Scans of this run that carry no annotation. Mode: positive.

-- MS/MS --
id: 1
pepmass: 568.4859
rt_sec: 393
|ProductMz|Abund|
|:---|:---|
|102.0961|71|
|107.0888|63|
|181.1630|65|
|195.1759|63|
|247.2365|86|
|248.2460|84|
|271.1876|67|
|284.1499|77|
|284.2988|199|
|285.2974|115|
|286.3078|69|
|311.2945|212|
|312.2918|132|
|368.3565|999|
|369.3537|207|
|394.3685|84|
|549.0330|71|
|565.4931|63|

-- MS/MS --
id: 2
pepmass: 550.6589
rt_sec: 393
|ProductMz|Abund|
|:---|:---|
|137.1414|479|
|267.2241|541|
|277.2034|541|
|296.3377|396|
|298.3575|562|
|308.2949|604|
|383.0556|521|
|399.3042|437|
|406.2243|999|
|434.3799|521|
|547.2423|625|

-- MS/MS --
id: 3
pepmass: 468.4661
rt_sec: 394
|ProductMz|Abund|
|:---|:---|
|102.0961|57|
|128.1071|71|
|157.0188|45|
|159.1103|105|
|184.1781|62|
|189.1679|67|
|311.2995|854|
|312.2920|126|
|314.1081|107|
|329.3349|183|
|354.3372|109|
|368.3539|999|
|369.3524|88|
|370.3559|45|
|451.4148|57|

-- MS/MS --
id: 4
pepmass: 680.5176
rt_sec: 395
|ProductMz|Abund|
|:---|:---|
|260.9990|82|
|283.2639|93|
|301.0636|80|
|327.0717|82|
|383.1390|132|
|439.2040|509|
|440.2146|162|
|490.0019|72|
|495.2641|853|
|495.9387|82|
|496.2744|244|
|497.2904|117|
|551.3328|999|
|552.3327|122|
|607.3908|657|
|663.4595|201|
|664.4935|101|
|665.4466|77|

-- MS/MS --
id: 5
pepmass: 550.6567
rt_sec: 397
|ProductMz|Abund|
|:---|:---|
|104.9951|584|
|109.1032|377|
|211.0975|433|
|298.3387|999|
|299.3517|433|
|400.3621|546|
|416.3714|471|
|509.2915|452|
|511.2997|433|
|513.4714|377|
|529.4816|358|
|547.3766|396|

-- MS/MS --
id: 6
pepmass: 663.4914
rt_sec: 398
|ProductMz|Abund|
|:---|:---|
|307.1061|46|
|327.0793|89|
|383.1424|309|
|384.1386|83|
|439.2039|523|
|440.2057|237|
|441.2058|40|
|495.2639|999|
|496.2680|296|
|551.3257|713|
|552.3334|179|
|607.3899|222|
|608.3928|87|

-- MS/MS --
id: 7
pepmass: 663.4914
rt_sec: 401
|ProductMz|Abund|
|:---|:---|
|251.0527|32|
|307.1120|33|
|327.0789|122|
|383.1421|364|
|384.1498|73|
|439.2021|570|
|440.2070|140|
|495.2662|999|
|496.2736|230|
|497.2717|63|
|551.3303|596|
|552.3332|230|
|553.3339|81|
|607.3915|382|
|608.3945|106|

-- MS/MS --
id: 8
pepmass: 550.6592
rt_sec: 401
|ProductMz|Abund|
|:---|:---|
|148.1236|999|
|249.1107|734|
|269.2287|558|
|300.3675|764|
|313.2165|646|
|316.2356|587|
|354.3974|558|

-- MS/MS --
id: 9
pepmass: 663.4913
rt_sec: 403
|ProductMz|Abund|
|:---|:---|
|147.1192|32|
|307.1069|41|
|327.0802|65|
|383.1417|289|
|384.1478|64|
|439.2046|640|
|440.2087|136|
|441.2066|32|
|495.2675|999|
|496.2708|234|
|497.2712|59|
|551.3304|648|
|552.3347|207|
|553.3395|63|
|607.3932|261|
|608.3970|113|
|609.3915|33|

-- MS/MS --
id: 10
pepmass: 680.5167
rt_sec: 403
|ProductMz|Abund|
|:---|:---|
|105.0672|72|
|171.1401|58|
|364.1837|54|
|383.1415|180|
|384.1264|68|
|439.2005|688|
|440.1966|108|
|495.2679|999|
|496.2660|317|
|551.3292|876|
|552.3291|195|
|553.3626|96|
|562.4973|54|
|607.3907|873|
|608.3918|233|
|609.3976|74|
|663.4507|207|
|664.4577|175|

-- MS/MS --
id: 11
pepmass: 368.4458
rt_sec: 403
|ProductMz|Abund|
|:---|:---|
|175.1236|999|
|285.3063|799|
|315.2845|799|
|325.3111|899|
|328.2261|699|
|366.2910|866|

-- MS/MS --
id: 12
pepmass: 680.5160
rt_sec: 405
|ProductMz|Abund|
|:---|:---|
|251.1069|46|
|283.2645|40|
|383.1317|86|
|420.8192|32|
|439.2047|548|
|440.2105|166|
|495.2630|999|
|496.2747|149|
|497.2696|48|
|551.3325|722|
|552.3325|222|
|553.3574|68|
|607.3931|481|
|608.3970|375|
|609.3969|48|
|663.4540|227|
|664.4407|153|
|665.4506|61|

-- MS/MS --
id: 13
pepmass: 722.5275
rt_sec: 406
|ProductMz|Abund|
|:---|:---|
|206.0446|49|
|276.1863|49|
|383.1439|42|
|439.2004|184|
|440.2056|60|
|495.2691|209|
|496.2653|111|
|497.2725|35|
|551.3312|271|
|552.3361|98|
|553.3589|32|
|593.5718|31|
|607.3910|218|
|608.3957|36|
|663.4465|64|
|685.4381|999|
|686.4521|117|

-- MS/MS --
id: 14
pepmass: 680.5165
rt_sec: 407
|ProductMz|Abund|
|:---|:---|
|83.0907|75|
|184.0744|51|
|307.1040|60|
|383.1348|269|
|385.1853|75|
|439.2028|807|
|440.2204|81|
|441.2084|55|
|495.2641|999|
|496.2627|318|
|497.2684|124|
|511.7113|60|
|551.3282|935|
|552.3292|341|
|553.3475|81|
|607.3871|771|
|608.3990|201|
|663.4663|235|

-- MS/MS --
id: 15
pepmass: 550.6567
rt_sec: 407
|ProductMz|Abund|
|:---|:---|
|257.1724|145|
|270.1707|130|
|298.3490|999|
|324.2194|164|
|547.4963|111|

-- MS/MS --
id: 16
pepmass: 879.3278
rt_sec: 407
|ProductMz|Abund|
|:---|:---|
|157.0748|61|
|172.1148|217|
|212.1547|38|
|213.1303|38|
|214.1621|102|
|215.1107|50|
|217.1035|335|
|218.1096|127|
|287.0634|53|
|322.2713|46|
|395.1717|38|
|471.1052|999|
|472.1036|223|
|473.1038|424|
|474.1121|165|
|475.0912|104|
|496.2723|58|
|743.5178|74|

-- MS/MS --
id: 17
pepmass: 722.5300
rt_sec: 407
|ProductMz|Abund|
|:---|:---|
|282.1602|41|
|327.0604|38|
|363.1673|36|
|381.2990|41|
|383.1313|109|
|439.1982|82|
|440.2136|42|
|495.2667|314|
|496.2630|78|
|551.3190|175|
|552.3384|110|
|607.3871|129|
|608.3942|89|
|663.4479|106|
|670.2339|50|
|685.4377|999|
|686.4392|127|
|710.9819|45|

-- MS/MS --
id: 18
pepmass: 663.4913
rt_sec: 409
|ProductMz|Abund|
|:---|:---|
|251.0504|31|
|307.1104|49|
|327.0785|98|
|383.1407|298|
|384.1441|104|
|439.2026|613|
|440.2095|140|
|495.2665|999|
|496.2701|231|
|497.2731|50|
|551.3292|731|
|552.3307|201|
|553.3329|35|
|607.3900|249|
|608.3904|98|

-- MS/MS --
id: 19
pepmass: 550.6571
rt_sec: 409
|ProductMz|Abund|
|:---|:---|
|142.0967|260|
|164.1176|369|
|296.3383|301|
|298.3580|999|
|299.3408|274|
|442.3737|342|
|548.4721|328|

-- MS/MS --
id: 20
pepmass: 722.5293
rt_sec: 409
|ProductMz|Abund|
|:---|:---|
|307.1210|48|
|335.2371|41|
|383.1319|66|
|384.1543|44|
|439.2060|237|
|440.2187|97|
|465.2646|43|
|495.2689|355|
|496.2593|138|
|551.3292|304|
|552.3292|214|
|553.3806|44|
|607.3918|381|
|608.3855|71|
|609.3792|44|
|664.4523|46|
|685.4307|999|
|686.4320|136|

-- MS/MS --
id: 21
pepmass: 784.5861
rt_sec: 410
|ProductMz|Abund|
|:---|:---|
|122.0992|999|
|123.0858|49|
|124.0898|106|
|241.0484|52|
|383.1431|78|
|439.1996|124|
|441.2283|47|
|495.2676|127|
|496.2579|85|
|505.2864|72|
|506.2898|75|
|552.3238|109|
|607.3999|70|
|663.4360|111|

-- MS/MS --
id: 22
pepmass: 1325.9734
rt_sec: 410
|ProductMz|Abund|
|:---|:---|
|551.3277|168|
|552.3309|76|
|607.3901|432|
|608.3928|154|
|609.4031|33|
|663.4554|999|
|664.4550|486|
|665.4613|101|

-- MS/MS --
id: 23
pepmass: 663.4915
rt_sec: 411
|ProductMz|Abund|
|:---|:---|
|307.1112|73|
|327.0811|116|
|328.0818|32|
|383.1397|304|
|384.1457|72|
|439.2035|386|
|440.2099|152|
|495.2656|999|
|496.2719|331|
|497.2737|56|
|551.3305|713|
|552.3342|196|
|553.3302|36|
|607.3885|292|
|608.3901|80|

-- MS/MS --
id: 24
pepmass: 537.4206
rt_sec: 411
|ProductMz|Abund|
|:---|:---|
|189.1244|999|

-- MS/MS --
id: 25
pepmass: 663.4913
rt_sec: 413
|ProductMz|Abund|
|:---|:---|
|307.1080|35|
|327.0826|112|
|363.1795|33|
|383.1422|286|
|384.1445|41|
|439.2052|500|
|440.2050|148|
|441.2104|33|
|495.2681|999|
|496.2677|248|
|497.2727|46|
|551.3307|626|
|552.3331|247|
|553.3297|66|
|607.3925|285|
|608.3953|106|

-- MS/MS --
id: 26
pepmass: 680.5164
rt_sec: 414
|ProductMz|Abund|
|:---|:---|
|251.0483|108|
|327.0815|72|
|373.6594|64|
|383.1456|249|
|384.1469|88|
|439.2061|559|
|440.2107|162|
|495.2661|999|
|496.2695|260|
|497.2761|79|
|551.3315|745|
|552.3309|242|
|607.3910|642|
|608.4054|143|
|609.4059|62|
|614.7843|78|
|663.4496|164|
|664.4923|65|

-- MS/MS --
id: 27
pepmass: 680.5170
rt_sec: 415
|ProductMz|Abund|
|:---|:---|
|177.0611|68|
|307.1115|62|
|383.1415|212|
|384.1463|136|
|439.2067|328|
|440.1982|60|
|495.2706|895|
|496.2695|242|
|497.2802|128|
|551.3326|999|
|552.3390|284|
|553.3282|64|
|607.3957|675|
|608.3942|429|
|609.3889|64|
|663.4639|232|
|664.4615|108|
|678.4031|64|

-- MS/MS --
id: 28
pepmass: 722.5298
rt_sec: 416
|ProductMz|Abund|
|:---|:---|
|383.1448|78|
|384.1463|72|
|439.2093|163|
|440.2101|67|
|495.2662|397|
|496.2663|44|
|497.2757|39|
|551.3282|363|
|552.3372|97|
|553.3065|32|
|607.3979|321|
|608.4095|51|
|663.4536|153|
|664.4642|49|
|683.2198|35|
|685.4375|999|
|686.4388|177|
|703.4562|50|

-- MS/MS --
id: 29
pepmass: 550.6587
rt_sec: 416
|ProductMz|Abund|
|:---|:---|
|186.0957|406|
|214.1658|508|
|298.3595|440|
|299.3535|999|
|317.2466|440|

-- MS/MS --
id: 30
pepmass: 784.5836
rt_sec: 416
|ProductMz|Abund|
|:---|:---|
|122.1008|999|
|123.0968|178|
|124.0359|33|
|124.0891|67|
|313.3647|36|
|368.1366|43|
|439.2234|33|
|441.2106|33|
|495.2636|122|
|507.3831|49|
|551.3361|67|
|607.3787|98|
|608.4122|76|
|609.3929|46|

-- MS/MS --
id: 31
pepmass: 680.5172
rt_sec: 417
|ProductMz|Abund|
|:---|:---|
|178.0463|65|
|307.1115|59|
|363.1761|130|
|383.1437|187|
|439.2057|825|
|440.2058|265|
|495.2682|912|
|496.2652|174|
|497.2766|74|
|500.0874|80|
|551.3310|999|
|552.3392|259|
|553.3409|91|
|607.3966|988|
|608.2134|74|
|608.4030|269|
|663.4573|198|
|664.4737|85|

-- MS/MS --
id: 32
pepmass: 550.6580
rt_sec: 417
|ProductMz|Abund|
|:---|:---|
|298.3473|999|
|413.2582|345|
|507.4836|345|

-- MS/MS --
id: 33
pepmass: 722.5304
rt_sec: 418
|ProductMz|Abund|
|:---|:---|
|280.1097|66|
|403.0982|58|
|439.2011|179|
|494.9592|60|
|495.2671|569|
|496.2733|118|
|551.3315|350|
|552.3233|148|
|566.7096|58|
|607.3966|324|
|608.3875|91|
|663.4461|118|
|664.4578|72|
|667.2003|121|
|683.2314|421|
|684.2445|217|
|685.4380|999|
|686.4387|223|

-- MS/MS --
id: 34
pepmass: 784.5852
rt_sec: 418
|ProductMz|Abund|
|:---|:---|
|122.1000|999|
|123.1077|111|
|124.0892|186|
|125.0887|65|
|393.3212|33|
|403.3030|58|
|413.2924|59|
|439.2047|88|
|495.2918|40|
|496.2570|38|
|551.3398|36|
|607.3873|40|

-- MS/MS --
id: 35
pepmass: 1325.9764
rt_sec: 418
|ProductMz|Abund|
|:---|:---|
|551.3311|162|
|552.3298|47|
|607.3937|322|
|608.3958|118|
|663.4582|999|
|664.4583|385|
|665.4633|63|

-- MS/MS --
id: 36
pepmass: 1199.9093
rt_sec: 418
|ProductMz|Abund|
|:---|:---|
|537.3978|999|
|538.4013|325|
|539.3970|112|
|577.3385|74|
|579.3335|32|
|685.4370|164|
|686.4412|83|

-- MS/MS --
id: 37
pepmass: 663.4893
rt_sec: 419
|ProductMz|Abund|
|:---|:---|
|307.1140|38|
|327.0805|78|
|363.1749|38|
|383.1425|307|
|384.1429|78|
|439.2038|558|
|440.2059|164|
|495.2679|999|
|496.2680|259|
|497.2739|71|
|551.3297|611|
|552.3337|177|
|607.3918|249|
|608.3981|100|

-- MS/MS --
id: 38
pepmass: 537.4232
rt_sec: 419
|ProductMz|Abund|
|:---|:---|
|142.0594|559|
|145.0222|389|
|205.1404|406|
|286.1833|999|
|369.2052|457|
|495.2999|965|
|496.2887|644|

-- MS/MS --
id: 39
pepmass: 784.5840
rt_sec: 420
|ProductMz|Abund|
|:---|:---|
|118.0894|38|
|122.0989|999|
|123.0972|93|
|124.0936|96|
|181.2326|40|
|184.0493|60|
|215.2303|37|
|228.8868|43|
|393.2945|176|
|394.3012|41|
|395.3235|44|
|413.2630|142|
|607.3915|81|
|608.4017|37|
|624.4158|37|
|664.4503|37|

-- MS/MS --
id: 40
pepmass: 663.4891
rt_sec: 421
|ProductMz|Abund|
|:---|:---|
|327.0827|105|
|383.1424|344|
|384.1473|57|
|385.1546|34|
|439.2068|539|
|440.2110|130|
|495.2689|999|
|496.2703|316|
|497.2769|42|
|551.3303|707|
|552.3340|201|
|553.3401|56|
|607.3903|283|
|608.3969|89|

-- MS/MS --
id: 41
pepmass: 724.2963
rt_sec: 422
|ProductMz|Abund|
|:---|:---|
|495.2663|61|
|551.3317|52|
|607.3912|54|
|683.2371|115|
|684.2343|35|
|685.4398|999|
|686.4393|315|

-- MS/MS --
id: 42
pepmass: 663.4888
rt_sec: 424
|ProductMz|Abund|
|:---|:---|
|307.1114|125|
|327.0837|85|
|383.1443|443|
|439.2041|684|
|440.2073|115|
|495.2687|999|
|496.2690|265|
|497.2685|59|
|551.3299|650|
|552.3362|202|
|553.3338|42|
|607.3909|300|
|608.3936|120|
|609.4109|50|

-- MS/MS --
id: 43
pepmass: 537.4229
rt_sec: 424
|ProductMz|Abund|
|:---|:---|
|284.1666|820|
|321.1975|564|
|416.4118|846|
|483.4646|999|

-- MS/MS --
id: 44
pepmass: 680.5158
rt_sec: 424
|ProductMz|Abund|
|:---|:---|
|194.0828|74|
|251.0465|76|
|275.1812|62|
|307.1130|64|
|321.3201|68|
|339.3441|200|
|383.1381|190|
|439.2025|611|
|440.2076|210|
|495.2641|999|
|496.2745|400|
|551.3278|749|
|552.3368|134|
|607.3934|469|
|608.3964|120|
|663.4528|258|
|664.4467|85|
|677.4493|74|

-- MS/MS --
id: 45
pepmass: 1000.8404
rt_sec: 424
|ProductMz|Abund|
|:---|:---|
|439.2041|132|
|495.2666|999|
|496.2732|263|
|551.3275|823|
|552.3350|240|
|553.3343|31|
|607.3920|969|
|607.5802|33|
|608.3966|330|
|609.3972|65|
|663.4554|948|
|664.4606|421|
|665.4647|89|
|666.4796|31|

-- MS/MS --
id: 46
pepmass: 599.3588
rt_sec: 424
|ProductMz|Abund|
|:---|:---|
|82.9457|967|
|173.1557|773|
|260.1630|999|
|286.1811|806|
|339.3351|741|
|362.2648|709|
|365.2309|773|
|369.2494|773|
|467.2341|612|
|566.3896|999|
|595.4767|516|
|597.8260|451|

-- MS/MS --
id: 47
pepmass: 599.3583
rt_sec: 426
|ProductMz|Abund|
|:---|:---|
|173.1557|613|
|258.2782|658|
|260.1587|999|
|286.1902|590|
|313.1947|500|
|382.2341|454|
|409.1343|500|
|427.8703|431|
|505.2881|431|
|528.3547|522|
|596.3249|363|

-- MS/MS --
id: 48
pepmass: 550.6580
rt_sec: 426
|ProductMz|Abund|
|:---|:---|
|122.0701|331|
|165.1731|183|
|274.1039|141|
|294.1812|141|
|296.3440|148|
|298.3543|999|
|299.3533|865|
|415.2811|141|
|464.2493|162|
|507.3424|148|
|511.2853|155|
|512.2932|169|
|548.6113|267|

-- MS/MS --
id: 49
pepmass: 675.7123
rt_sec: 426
|ProductMz|Abund|
|:---|:---|
|81.0757|56|
|100.0779|75|
|107.0826|76|
|109.1036|62|
|149.1399|106|
|151.1491|86|
|156.1420|76|
|226.2273|91|
|233.2311|64|
|254.2548|118|
|268.2647|65|
|297.2942|60|
|303.3105|195|
|321.3180|302|
|322.3250|65|
|338.3461|999|
|339.3491|173|
|537.3994|59|

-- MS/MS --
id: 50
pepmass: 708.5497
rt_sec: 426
|ProductMz|Abund|
|:---|:---|
|129.0760|77|
|327.0769|77|
|371.3306|157|
|376.3190|83|
|383.1367|137|
|439.1996|870|
|440.2170|155|
|495.2657|999|
|496.2689|203|
|498.3062|92|
|537.3940|112|
|551.3264|824|
|552.3284|140|
|553.3344|86|
|607.3956|859|
|608.3948|326|
|663.4464|432|
|664.4673|163|

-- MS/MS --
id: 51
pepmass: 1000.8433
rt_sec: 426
|ProductMz|Abund|
|:---|:---|
|203.1729|32|
|341.3972|49|
|439.1992|137|
|440.2069|92|
|495.2662|945|
|496.2667|246|
|497.2789|32|
|537.4034|49|
|551.3267|840|
|552.3344|198|
|553.3434|42|
|607.3904|813|
|608.3986|462|
|609.3929|104|
|663.4556|999|
|664.4591|336|
|665.4583|129|
|702.0050|36|

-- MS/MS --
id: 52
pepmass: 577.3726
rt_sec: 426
|ProductMz|Abund|
|:---|:---|
|240.9608|330|
|241.9803|95|
|251.0567|103|
|259.0618|99|
|260.1047|107|
|315.1174|287|
|319.7712|125|
|337.1080|173|
|393.1626|312|
|409.1601|422|
|410.1405|147|
|449.2254|999|
|450.2549|110|
|465.2187|639|
|466.2217|99|
|505.2918|375|
|506.2821|121|
|521.2722|147|

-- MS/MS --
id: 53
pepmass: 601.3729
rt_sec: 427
|ProductMz|Abund|
|:---|:---|
|116.0826|168|
|245.2240|132|
|253.0508|92|
|260.1710|136|
|286.1514|84|
|287.1837|104|
|309.1316|140|
|445.2632|128|
|487.3276|100|
|529.4050|100|
|537.3751|112|
|569.3530|152|
|571.3580|196|
|577.5953|108|
|588.0896|80|
|598.2045|72|
|598.8926|76|
|599.3267|999|

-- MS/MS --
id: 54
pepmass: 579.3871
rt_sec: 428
|ProductMz|Abund|
|:---|:---|
|242.9635|90|
|259.0540|69|
|268.1748|57|
|282.2794|94|
|315.1170|177|
|337.1022|189|
|371.1802|118|
|393.1669|354|
|394.1713|71|
|409.1566|131|
|449.2235|999|
|450.2218|203|
|451.2413|101|
|505.2866|568|
|506.2942|104|
|521.2888|71|
|561.3464|118|
|577.3390|62|

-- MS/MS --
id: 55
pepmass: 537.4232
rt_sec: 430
|ProductMz|Abund|
|:---|:---|
|163.1481|420|
|223.1375|358|
|243.2017|234|
|282.2898|234|
|298.3725|296|
|333.1180|358|
|369.2499|284|
|370.2059|395|
|419.3179|234|
|493.4244|407|
|495.3445|308|
|503.4421|284|
|534.3030|296|
|534.4382|247|
|535.3830|999|

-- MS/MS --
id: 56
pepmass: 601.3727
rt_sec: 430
|ProductMz|Abund|
|:---|:---|
|188.0745|212|
|255.1638|222|
|260.1770|353|
|270.2451|363|
|291.1177|212|
|375.2511|202|
|439.1508|313|
|465.3217|222|
|499.2748|262|
|501.3563|192|
|505.2744|222|
|555.7618|393|
|598.8960|262|
|599.3281|999|

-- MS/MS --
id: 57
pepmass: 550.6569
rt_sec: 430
|ProductMz|Abund|
|:---|:---|
|187.1578|113|
|201.0709|117|
|219.1000|109|
|226.1276|109|
|294.1925|101|
|296.3392|161|
|298.3474|999|
|299.3528|286|
|311.2018|105|
|315.2062|97|
|352.9244|197|
|406.3419|97|
|439.4180|109|
|490.1028|109|
|506.3065|141|
|509.3179|338|
|548.5048|105|
|548.6254|101|

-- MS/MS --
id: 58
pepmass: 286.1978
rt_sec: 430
|ProductMz|Abund|
|:---|:---|
|146.0602|356|
|147.0711|313|
|156.0546|167|
|159.0708|103|
|160.0772|167|
|175.0668|664|
|176.0701|162|
|186.0567|999|
|188.0763|626|
|189.0851|113|
|198.0995|173|
|200.0612|119|
|201.0800|108|
|202.0754|146|
|216.1008|151|
|243.0924|119|
|284.3303|108|

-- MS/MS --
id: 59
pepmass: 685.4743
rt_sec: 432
|ProductMz|Abund|
|:---|:---|
|133.0897|136|
|147.0712|148|
|177.1120|142|
|249.1320|170|
|260.1670|142|
|269.1567|148|
|283.2654|159|
|286.1813|999|
|288.2049|335|
|299.2763|199|
|313.1503|153|
|384.1314|182|
|397.3475|176|
|403.8280|238|
|496.2708|289|
|553.3459|159|
|608.4178|142|
|621.3938|159|

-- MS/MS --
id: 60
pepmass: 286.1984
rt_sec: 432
|ProductMz|Abund|
|:---|:---|
|132.0842|90|
|146.0653|355|
|147.0686|220|
|173.0890|94|
|174.0588|216|
|175.0646|999|
|176.0706|106|
|184.0667|126|
|186.0584|816|
|187.0603|261|
|188.0769|257|
|190.0817|110|
|190.2224|135|
|198.0907|122|
|200.0692|179|
|201.0760|171|
|264.7206|114|
|284.3386|200|

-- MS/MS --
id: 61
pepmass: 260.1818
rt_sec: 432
|ProductMz|Abund|
|:---|:---|
|146.0681|337|
|147.0712|148|
|159.0707|160|
|162.0511|124|
|175.0659|999|
|177.0696|189|
|185.0885|237|
|188.0719|402|
|190.0905|130|
|201.0878|118|
|258.1496|461|

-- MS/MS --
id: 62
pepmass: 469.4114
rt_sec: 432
|ProductMz|Abund|
|:---|:---|
|116.0574|342|
|163.1675|175|
|172.1163|999|
|190.0641|133|
|219.1946|189|
|221.2281|133|
|226.1757|175|
|243.1820|175|
|255.1640|244|
|260.1362|140|
|311.2695|182|
|427.2914|168|
|431.3363|210|
|439.3383|203|
|446.3128|244|
|466.4503|300|
|467.3223|265|
|467.4506|119|

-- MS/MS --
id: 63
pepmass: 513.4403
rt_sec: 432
|ProductMz|Abund|
|:---|:---|
|125.0744|593|
|172.1177|999|
|176.1125|624|
|184.0840|843|
|215.0622|656|
|225.1703|999|
|317.0197|687|
|333.3162|749|
|402.2285|874|
|452.3521|999|
|469.2351|874|
|483.3677|593|
|511.4194|468|

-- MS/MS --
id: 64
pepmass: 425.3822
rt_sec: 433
|ProductMz|Abund|
|:---|:---|
|131.1629|365|
|272.9659|491|
|351.2385|333|
|377.7497|491|
|391.2598|396|
|410.4126|317|
|423.3382|999|

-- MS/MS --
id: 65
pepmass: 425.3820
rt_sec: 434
|ProductMz|Abund|
|:---|:---|
|222.0628|68|
|226.2232|34|
|254.1261|36|
|327.9958|39|
|351.2617|36|
|359.1539|46|
|368.3683|34|
|391.2591|54|
|393.2699|50|
|407.2963|200|
|408.2982|36|
|423.3287|999|

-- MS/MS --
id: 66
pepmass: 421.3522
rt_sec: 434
|ProductMz|Abund|
|:---|:---|
|86.0981|454|
|107.0892|250|
|109.1037|352|
|149.0287|465|
|163.1561|284|
|169.1202|238|
|221.0666|216|
|251.1073|295|
|307.0216|227|
|310.9205|227|
|313.2738|454|
|352.2300|216|
|373.2902|227|
|395.0251|295|
|407.2976|999|
|418.3056|670|
|418.4044|261|
|419.3199|500|

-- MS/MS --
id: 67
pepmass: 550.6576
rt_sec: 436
|ProductMz|Abund|
|:---|:---|
|169.9667|87|
|233.1878|119|
|260.1561|96|
|280.1944|178|
|282.3216|105|
|291.2695|137|
|296.3387|87|
|298.3491|999|
|299.3554|465|
|393.1776|123|
|431.3977|105|
|465.3073|110|
|511.5108|91|
|542.6912|96|
|547.3668|82|
|547.4784|201|
|548.6318|146|
|548.8817|123|

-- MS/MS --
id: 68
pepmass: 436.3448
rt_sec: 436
|ProductMz|Abund|
|:---|:---|
|123.1145|133|
|205.2039|161|
|293.1654|168|
|324.2088|154|
|353.2114|196|
|364.2278|210|
|374.3251|230|
|380.2602|999|
|381.2378|230|
|420.2837|161|
|421.2862|287|

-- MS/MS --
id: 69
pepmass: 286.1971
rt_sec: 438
|ProductMz|Abund|
|:---|:---|
|146.0652|122|
|147.0635|107|
|172.0759|142|
|173.0806|132|
|175.0667|999|
|176.0692|127|
|184.0840|101|
|186.0592|649|
|187.0551|253|
|188.0723|695|
|189.0725|96|
|201.0982|101|
|215.1370|107|
|253.1318|117|

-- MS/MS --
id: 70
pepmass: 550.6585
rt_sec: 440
|ProductMz|Abund|
|:---|:---|
|147.0243|134|
|213.0006|146|
|286.1790|123|
|296.3274|152|
|298.3519|999|
|299.3622|175|
|300.3567|134|
|392.3307|193|
|496.2587|129|
|518.3803|164|
|518.8883|263|
|548.2973|105|

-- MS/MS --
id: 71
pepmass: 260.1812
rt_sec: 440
|ProductMz|Abund|
|:---|:---|
|130.0649|426|
|146.0718|267|
|147.0707|218|
|175.0663|999|
|176.0719|574|
|186.0516|426|
|188.0740|307|
|202.0839|208|
|244.1263|257|
|258.1534|277|

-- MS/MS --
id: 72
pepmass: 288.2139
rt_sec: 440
|ProductMz|Abund|
|:---|:---|
|133.0524|85|
|146.0620|169|
|147.0707|152|
|159.0623|71|
|172.0836|105|
|174.0616|102|
|175.0666|450|
|186.0607|362|
|188.0670|207|
|189.0752|156|
|200.0864|85|
|239.1723|149|
|286.1811|999|

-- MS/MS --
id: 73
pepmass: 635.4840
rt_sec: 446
|ProductMz|Abund|
|:---|:---|
|211.0339|390|
|211.1358|296|
|383.1827|624|
|509.3016|999|
|630.8514|312|
|632.4258|281|
|633.4684|780|

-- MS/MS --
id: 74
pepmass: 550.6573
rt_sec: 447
|ProductMz|Abund|
|:---|:---|
|198.0817|223|
|214.1658|287|
|252.0581|266|
|296.3371|340|
|298.3482|999|
|441.2149|351|
|459.4698|244|
|497.2809|680|
|498.2647|308|
|510.1147|361|
|512.4495|223|

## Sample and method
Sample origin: Pseudomonas aeruginosa
Instrument: microTOF LC
Preparation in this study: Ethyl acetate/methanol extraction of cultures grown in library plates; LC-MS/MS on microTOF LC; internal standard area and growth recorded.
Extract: ethyl acetate/methanol
Genotype: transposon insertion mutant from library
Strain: PA14
Study: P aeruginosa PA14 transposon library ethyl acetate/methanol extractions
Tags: proteomics
Repository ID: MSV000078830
